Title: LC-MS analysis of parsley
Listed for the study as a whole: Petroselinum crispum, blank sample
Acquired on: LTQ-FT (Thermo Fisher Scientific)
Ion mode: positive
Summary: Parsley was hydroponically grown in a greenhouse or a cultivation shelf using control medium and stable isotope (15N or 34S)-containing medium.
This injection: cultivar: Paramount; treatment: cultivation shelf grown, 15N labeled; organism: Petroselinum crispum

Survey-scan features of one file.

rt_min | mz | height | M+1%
6.55 | 324.2067 | 1.4e4 | -
8.23 | 324.2067 | 1.4e4 | -
9.51 | 613.8288 | 1.7e4 | -
9.58 | 482.9426 | 1.4e4 | -
9.62 | 670.8762 | 1.6e4 | -
9.65 | 613.8418 | 2.0e4 | -
9.65 | 690.5688 | 1.6e4 | -
9.65 | 480.4000 | 1.4e4 | -
9.65 | 667.9123 | 1.3e4 | -
9.68 | 480.4064 | 1.6e4 | -
9.68 | 697.4065 | 1.3e4 | 52
9.71 | 649.9505 | 2.1e4 | -
9.71 | 481.9438 | 1.8e4 | -
9.71 | 566.9297 | 1.7e4 | -
9.71 | 452.9504 | 1.7e4 | -
9.74 | 669.8800 | 1.7e4 | -
9.74 | 629.9369 | 1.4e4 | -
9.74 | 652.9136 | 1.3e4 | 82
9.78 | 538.9358 | 7.2e4 | 13
9.78 | 710.9065 | 3.7e4 | -
9.78 | 554.8993 | 2.8e4 | -
9.78 | 581.5464 | 2.1e4 | -
9.78 | 612.8863 | 2.0e4 | -
9.78 | 490.6099 | 1.7e4 | -
9.78 | 638.9168 | 1.5e4 | -
9.78 | 480.4136 | 1.4e4 | -
9.78 | 667.4116 | 1.3e4 | -
9.81 | 498.9061 | 3.6e4 | -
9.81 | 526.1654 | 1.7e4 | -
9.81 | 467.4482 | 1.6e4 | -
9.81 | 511.9376 | 1.5e4 | -
9.84 | 711.9038 | 3.7e4 | 59
9.84 | 310.9754 | 2.4e4 | -
9.84 | 630.4356 | 2.0e4 | 124
9.84 | 641.8822 | 1.9e4 | -
9.84 | 220.9814 | 1.6e4 | -
9.84 | 539.4346 | 1.5e4 | -
9.84 | 510.9406 | 1.5e4 | 57
9.84 | 625.9190 | 1.4e4 | -
9.84 | 610.5641 | 1.3e4 | -
9.88 | 400.9389 | 6.6e4 | 43
9.88 | 710.9052 | 3.1e4 | -
9.88 | 552.4541 | 2.6e4 | -
9.88 | 526.1486 | 2.3e4 | -
9.88 | 378.9960 | 2.2e4 | -
9.88 | 552.9322 | 1.8e4 | 104
9.88 | 490.2769 | 1.5e4 | -
9.88 | 223.9891 | 1.5e4 | -
9.88 | 624.9201 | 1.4e4 | -
9.91 | 496.9086 | 5.5e4 | -
9.91 | 709.9055 | 3.7e4 | -
9.91 | 585.8922 | 2.7e4 | -
9.91 | 555.9001 | 2.3e4 | -
9.91 | 490.9430 | 2.1e4 | 109
9.91 | 499.9070 | 1.6e4 | -
9.91 | 671.8776 | 1.5e4 | -
9.95 | 584.8912 | 4.2e4 | -
9.95 | 192.0619 | 3.4e4 | -
9.95 | 556.8964 | 2.4e4 | 59
9.95 | 736.5938 | 1.8e4 | -
9.95 | 653.9137 | 1.5e4 | 60
9.95 | 453.9473 | 1.4e4 | -
9.95 | 538.4354 | 1.4e4 | -
9.95 | 470.9112 | 1.4e4 | -
9.95 | 441.9642 | 1.3e4 | -
9.95 | 467.9465 | 1.3e4 | -
9.95 | 567.4298 | 1.3e4 | -
9.98 | 539.9327 | 7.3e4 | 53
9.98 | 497.9095 | 3.6e4 | -
9.98 | 640.8812 | 2.4e4 | -
9.98 | 1120.6014 | 2.2e4 | -
9.98 | 668.8798 | 1.8e4 | -
9.98 | 468.9139 | 1.8e4 | -
9.98 | 482.4445 | 1.7e4 | 54
9.98 | 219.9846 | 1.6e4 | -
9.98 | 518.8356 | 1.5e4 | -
9.98 | 595.9252 | 1.5e4 | 63
9.98 | 337.9695 | 1.4e4 | -
9.98 | 395.9602 | 1.4e4 | -
10.02 | 151.0353 | 5.8e4 | 13
10.02 | 309.9745 | 5.5e4 | -
10.02 | 552.4344 | 3.3e4 | -
10.02 | 427.9501 | 2.4e4 | -
10.02 | 451.9500 | 2.4e4 | -
10.02 | 581.5228 | 2.3e4 | -
10.02 | 1127.6266 | 1.8e4 | -
10.02 | 286.9586 | 1.7e4 | -
10.02 | 1122.3496 | 1.6e4 | -
10.02 | 355.9801 | 1.6e4 | -
10.02 | 380.9936 | 1.4e4 | -
10.02 | 1125.8623 | 1.4e4 | -
10.02 | 613.8868 | 1.3e4 | -
10.05 | 583.8950 | 4.1e4 | -
10.05 | 151.0354 | 4.1e4 | 14
10.05 | 964.8186 | 2.8e4 | -
10.05 | 962.2379 | 2.7e4 | -
10.05 | 1124.1036 | 2.0e4 | -
10.05 | 562.0705 | 2.0e4 | -
10.05 | 673.2179 | 1.7e4 | -
10.05 | 268.0141 | 1.6e4 | -
10.08 | 582.8940 | 5.3e4 | -
10.08 | 280.9933 | 3.5e4 | -
10.08 | 197.0409 | 2.8e4 | -
10.08 | 613.8574 | 2.8e4 | -
10.08 | 967.4132 | 2.1e4 | -
10.08 | 631.4370 | 2.0e4 | -
10.08 | 748.6391 | 1.9e4 | -
10.08 | 736.6180 | 1.5e4 | -
10.11 | 610.8890 | 2.7e4 | -
10.11 | 581.5372 | 2.5e4 | -
10.11 | 552.4611 | 2.5e4 | -
10.11 | 526.1543 | 2.3e4 | -
10.11 | 509.9402 | 2.3e4 | -
10.11 | 481.4460 | 2.1e4 | -
10.11 | 675.7470 | 1.6e4 | -
10.11 | 502.2373 | 1.6e4 | -
10.11 | 1381.0871 | 1.6e4 | -
10.11 | 847.0623 | 1.5e4 | -
10.11 | 409.2331 | 1.4e4 | -
10.11 | 846.0661 | 1.3e4 | -
10.11 | 223.9894 | 1.3e4 | -
10.11 | 668.4119 | 1.3e4 | -
10.14 | 218.9838 | 7.5e4 | -
10.14 | 243.0006 | 7.1e4 | 8
10.14 | 613.8331 | 3.5e4 | -
10.14 | 526.1433 | 3.2e4 | -
10.14 | 843.0917 | 3.2e4 | -
10.14 | 638.8839 | 3.1e4 | -
10.14 | 562.9501 | 3.0e4 | -
10.14 | 552.4479 | 3.0e4 | -
10.14 | 690.5585 | 2.8e4 | -
10.14 | 517.7155 | 2.7e4 | -
10.14 | 614.7377 | 2.6e4 | -
10.14 | 750.2005 | 2.6e4 | -
10.14 | 519.2100 | 2.5e4 | 37
10.14 | 639.8850 | 2.5e4 | -
10.14 | 516.9715 | 2.4e4 | -
10.14 | 612.6438 | 2.3e4 | -
10.14 | 959.6705 | 2.3e4 | -
10.14 | 257.9773 | 2.3e4 | -
10.14 | 561.1937 | 2.3e4 | -
10.14 | 480.3938 | 2.2e4 | -
10.14 | 560.3195 | 2.1e4 | -
10.14 | 611.8901 | 2.1e4 | -
10.14 | 677.0189 | 2.0e4 | -
10.14 | 541.9298 | 2.0e4 | -
10.14 | 409.2265 | 1.8e4 | -
10.14 | 502.2311 | 1.7e4 | -
10.14 | 481.1326 | 1.7e4 | -
10.14 | 381.0042 | 1.7e4 | -
10.14 | 439.9324 | 1.6e4 | -
10.14 | 518.4618 | 1.6e4 | -
10.14 | 567.9291 | 1.6e4 | -
10.14 | 563.8324 | 1.5e4 | -
10.14 | 1348.9042 | 1.4e4 | -
10.14 | 510.9407 | 1.4e4 | -
10.17 | 295.9686 | 2.8e4 | -
10.17 | 311.9721 | 2.5e4 | -
10.17 | 747.0843 | 1.8e4 | -
10.17 | 468.4469 | 1.4e4 | 56
10.17 | 512.8862 | 1.3e4 | -
10.21 | 272.9528 | 1.4e4 | -
10.24 | 613.8228 | 1.3e4 | -
10.57 | 382.9975 | 3.5e4 | -
10.57 | 324.2070 | 2.0e4 | 18
10.62 | 446.7334 | 5.3e4 | -
10.62 | 430.7595 | 4.5e4 | -
10.62 | 294.8361 | 2.8e4 | -
10.62 | 582.6570 | 2.5e4 | -
10.62 | 420.9540 | 1.5e4 | -
10.67 | 310.8100 | 5.2e4 | -
10.67 | 332.7922 | 2.9e4 | -
10.67 | 468.7158 | 2.8e4 | -
10.67 | 484.6901 | 2.7e4 | -
10.67 | 604.6398 | 1.4e4 | -
10.71 | 348.7663 | 3.9e4 | -
10.71 | 506.6723 | 1.9e4 | -
10.71 | 429.2412 | 1.8e4 | -
10.71 | 522.6463 | 1.6e4 | -
10.75 | 212.8426 | 4.7e4 | -
10.91 | 470.6837 | 9.4e4 | -
10.91 | 538.6715 | 8.7e4 | 5
10.91 | 554.6453 | 8.7e4 | 4
10.91 | 212.8426 | 8.2e4 | -
10.91 | 454.7099 | 7.0e4 | -
10.91 | 432.7279 | 6.9e4 | -
10.91 | 622.6332 | 6.8e4 | 6
10.91 | 280.8302 | 5.2e4 | -
10.91 | 522.6979 | 4.4e4 | -
10.91 | 416.7540 | 4.0e4 | -
10.91 | 706.5954 | 3.9e4 | 11
10.91 | 606.6593 | 3.9e4 | -
10.91 | 638.6074 | 3.9e4 | -
10.91 | 472.6821 | 3.0e4 | -
10.91 | 438.7362 | 2.7e4 | -
10.91 | 722.5687 | 2.3e4 | -
10.91 | 628.5904 | 2.1e4 | -
10.91 | 386.7224 | 2.0e4 | -
10.91 | 590.6859 | 1.5e4 | -
10.91 | 612.6164 | 1.5e4 | -
